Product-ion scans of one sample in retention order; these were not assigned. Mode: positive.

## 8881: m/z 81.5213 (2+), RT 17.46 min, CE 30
-----
65.994/999
79.055/860
56.966/462
63.007/368
71.030/265
53.039/140
60.959/76
59.522/51
66.047/49
133.649/38
-----

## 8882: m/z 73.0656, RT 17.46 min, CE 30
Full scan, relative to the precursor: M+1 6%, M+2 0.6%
-----
73.066/999
55.055/142
53.003/66
58.042/19
60.405/15
51.977/15
64.005/14
54.864/14
55.618/14
69.911/13
-----

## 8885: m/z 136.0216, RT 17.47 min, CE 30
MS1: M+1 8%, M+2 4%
-----
136.022/999
109.011/15
-----

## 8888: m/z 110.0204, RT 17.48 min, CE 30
-----
87.005/999
78.000/197
72.938/56
96.010/54
67.055/40
68.983/39
74.998/34
-----

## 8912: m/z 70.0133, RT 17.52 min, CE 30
-----
56.966/999
63.048/129
-----

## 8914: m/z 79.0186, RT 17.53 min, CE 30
-----
79.022/999
63.999/924
61.012/293
56.966/104
62.019/74
62.991/29
-----

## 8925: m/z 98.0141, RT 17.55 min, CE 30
-----
87.005/999
78.000/227
72.938/225
74.998/103
56.966/100
71.941/66
86.007/39
65.993/37
96.010/35
56.943/31
-----

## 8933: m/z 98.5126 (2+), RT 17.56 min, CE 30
-----
113.964/999
87.005/772
81.071/323
78.000/209
72.938/196
131.974/191
112.967/110
79.055/98
56.966/95
86.506/92
-----

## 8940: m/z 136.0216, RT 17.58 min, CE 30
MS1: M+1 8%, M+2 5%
-----
136.022/999
109.011/20
-----

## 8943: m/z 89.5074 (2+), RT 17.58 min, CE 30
-----
72.045/999
113.964/98
72.938/68
56.966/63
73.049/47
72.082/37
87.005/32
-----

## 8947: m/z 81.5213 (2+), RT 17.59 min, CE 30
-----
65.994/999
79.055/914
56.966/521
71.030/459
63.007/290
53.039/89
62.025/49
64.015/49
60.959/42
67.511/41
-----

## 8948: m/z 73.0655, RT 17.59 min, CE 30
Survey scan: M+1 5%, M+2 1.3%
-----
73.066/999
55.055/100
53.003/85
59.522/18
54.214/14
52.428/14
53.428/14
-----

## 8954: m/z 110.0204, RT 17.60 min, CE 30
-----
87.005/999
78.000/175
67.055/52
72.938/49
74.998/40
68.983/33
-----

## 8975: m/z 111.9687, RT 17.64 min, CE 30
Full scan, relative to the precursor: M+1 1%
-----
71.941/999
70.943/994
69.071/434
70.959/139
56.966/120
111.969/65
55.055/56
88.024/44
67.055/42
55.030/41
-----

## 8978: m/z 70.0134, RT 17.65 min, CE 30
-----
56.966/999
67.511/205
60.959/168
52.842/156
60.290/127
-----

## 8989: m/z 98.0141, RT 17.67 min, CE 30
-----
87.005/999
72.938/247
77.999/218
74.998/120
56.966/94
71.941/58
56.943/35
81.071/35
96.010/32
-----

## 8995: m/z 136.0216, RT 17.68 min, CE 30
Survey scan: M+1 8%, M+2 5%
-----
136.022/999
109.011/16
-----

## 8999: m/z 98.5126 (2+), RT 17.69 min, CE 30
-----
113.964/999
87.005/812
81.071/309
78.000/214
72.938/205
131.974/161
112.967/114
56.966/99
86.506/92
79.055/90
-----

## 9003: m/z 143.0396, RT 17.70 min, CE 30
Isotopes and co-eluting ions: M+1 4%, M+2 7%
-----
120.024/999
84.960/637
60.987/452
102.014/437
78.998/172
97.008/69
56.943/39
60.045/31
-----

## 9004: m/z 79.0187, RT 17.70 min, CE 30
-----
79.022/999
63.999/903
61.012/290
56.966/131
62.019/70
-----

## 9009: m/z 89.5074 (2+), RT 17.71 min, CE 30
-----
72.045/999
113.964/115
72.938/61
56.966/61
87.005/54
73.048/44
72.082/37
-----

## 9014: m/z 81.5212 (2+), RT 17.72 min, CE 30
-----
65.994/999
79.055/812
56.966/408
71.030/338
63.007/334
53.039/145
64.015/70
60.959/65
62.025/49
59.522/43
-----

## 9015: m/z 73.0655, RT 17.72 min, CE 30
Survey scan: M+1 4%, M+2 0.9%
-----
73.066/999
55.055/112
53.003/66
58.042/26
55.019/25
59.522/17
71.096/15
60.045/13
55.424/12
-----

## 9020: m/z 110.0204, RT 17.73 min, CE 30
-----
87.005/999
77.999/237
72.938/53
67.055/51
96.010/51
68.983/42
-----

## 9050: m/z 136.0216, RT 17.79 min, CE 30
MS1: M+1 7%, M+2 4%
-----
136.022/999
109.011/16
-----

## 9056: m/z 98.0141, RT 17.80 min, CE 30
-----
87.005/999
72.938/230
78.000/228
74.998/114
56.966/95
71.941/58
86.007/47
96.010/41
65.993/36
81.071/35
-----

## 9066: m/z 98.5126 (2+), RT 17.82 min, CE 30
-----
113.964/999
87.005/852
81.071/291
77.999/230
72.938/220
131.974/186
112.967/118
56.966/115
79.055/92
86.506/85
-----

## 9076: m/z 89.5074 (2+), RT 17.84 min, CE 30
-----
72.045/999
113.964/101
72.938/52
56.966/51
73.048/46
87.005/33
72.082/31
-----

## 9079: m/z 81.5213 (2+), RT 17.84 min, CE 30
-----
65.994/999
79.055/950
56.966/579
63.007/320
71.030/303
53.039/195
60.958/88
64.015/63
59.522/52
124.645/41
-----

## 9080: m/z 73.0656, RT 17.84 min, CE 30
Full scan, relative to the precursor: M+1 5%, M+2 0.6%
-----
73.066/999
55.055/131
53.003/98
55.019/22
57.000/18
57.035/17
58.042/15
57.456/14
71.242/13
-----

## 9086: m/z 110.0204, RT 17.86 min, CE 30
-----
87.005/999
78.000/221
72.938/59
68.983/36
67.055/36
96.010/33
-----

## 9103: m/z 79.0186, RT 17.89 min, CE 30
-----
79.022/999
63.999/938
61.011/278
56.966/156
62.019/66
62.991/30
-----

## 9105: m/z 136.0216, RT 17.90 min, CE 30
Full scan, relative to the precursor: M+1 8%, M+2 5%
-----
136.022/999
109.011/15
-----

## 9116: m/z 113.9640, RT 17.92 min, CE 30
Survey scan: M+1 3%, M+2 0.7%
-----
72.938/999
79.055/76
113.964/71
96.081/38
69.071/37
-----

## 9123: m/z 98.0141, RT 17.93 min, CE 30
-----
87.005/999
72.938/243
78.000/231
56.966/101
74.998/74
71.941/69
96.010/41
65.993/31
-----

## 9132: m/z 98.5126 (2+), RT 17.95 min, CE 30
-----
113.964/999
87.005/758
81.071/301
78.000/214
72.938/190
131.974/168
112.967/130
86.506/93
56.966/91
79.055/89
-----

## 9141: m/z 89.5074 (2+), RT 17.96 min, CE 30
-----
72.045/999
113.964/100
56.966/53
72.938/44
73.048/41
72.082/36
-----

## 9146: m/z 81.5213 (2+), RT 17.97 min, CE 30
-----
79.055/999
65.994/875
56.966/448
71.030/422
63.007/340
53.039/166
60.958/77
59.522/62
100.026/56
67.511/51
-----

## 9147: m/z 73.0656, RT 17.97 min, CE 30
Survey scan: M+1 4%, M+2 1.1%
-----
73.066/999
55.055/163
53.003/41
55.019/39
68.818/17
64.688/17
54.913/16
62.946/15
53.931/14
-----

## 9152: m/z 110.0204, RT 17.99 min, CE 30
-----
87.005/999
77.999/180
72.938/50
67.055/36
96.010/36
-----

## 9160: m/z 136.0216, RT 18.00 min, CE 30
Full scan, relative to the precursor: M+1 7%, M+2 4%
-----
136.022/999
109.011/19
-----

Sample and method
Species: Homo sapiens
Acquired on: Thermo Q Exactive Orbitrap
Sample: time: 24 h; material: cultured cells; method: positive mode, reversed phase; strain: 5637 bladder cancer cell line; treatment: Hypoxia plus glucose restriction; sample source: T24 cells
Title: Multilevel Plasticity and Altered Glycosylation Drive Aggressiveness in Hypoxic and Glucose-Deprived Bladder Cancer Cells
